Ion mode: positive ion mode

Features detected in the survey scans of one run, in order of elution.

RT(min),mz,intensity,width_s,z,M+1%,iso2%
18.17,126.967,1.1e1,10,-,-,-
18.17,100.015,9.1e0,4,-,-,-
18.17,412.772,6.1e0,4,-,-,-
18.17,498.720,3.0e0,2,-,-,-
18.18,451.787,7.1e0,4,-,-,-
18.18,464.752,5.2e0,4,-,-,-
18.19,165.457,8.1e0,4,-,-,-
18.19,242.897,8.1e0,3,-,-,-
18.19,109.962,4.1e0,6,-,-,-
18.20,410.781,1.2e1,3,-,-,-
18.21,414.757,1.2e1,5,-,-,-
18.21,169.980,9.8e0,12,-,-,-
18.21,478.738,6.1e0,4,-,-,-
18.21,165.446,4.1e0,10,-,-,-
18.21,261.879,9.5e0,4,-,-,-
18.22,117.940,1.8e1,6,-,-,-
18.22,171.994,1.4e1,5,-,-,-
18.22,118.944,1.0e1,4,-,-,-
18.22,306.904,7.1e0,5,-,-,-
18.22,102.013,5.1e0,5,-,-,-
18.22,334.800,4.1e0,5,-,-,-
18.22,200.423,3.0e0,4,-,-,-
18.24,109.978,3.0e0,6,-,-,-
18.24,130.017,2.0e0,4,-,-,-
18.25,193.924,2.1e1,3,-,-,-
18.25,124.954,8.1e0,5,-,-,-
18.25,165.446,4.1e0,10,-,-,-
18.26,108.967,9.1e0,7,-,-,-
18.26,291.869,8.1e0,3,-,-,-
18.26,157.977,5.1e0,4,-,-,-
18.26,202.892,3.0e0,4,-,-,-
18.27,151.954,7.1e0,5,-,-,-
18.27,149.956,1.5e1,5,-,-,-
18.27,118.948,1.2e1,3,-,-,-
18.27,225.893,3.0e0,4,-,-,-
18.27,541.699,2.0e0,6,-,-,-
18.28,137.969,6.2e0,5,-,-,-
18.29,264.884,1.0e1,4,-,-,-
18.29,158.008,9.0e0,5,-,-,-
18.29,153.947,7.1e0,4,-,-,-
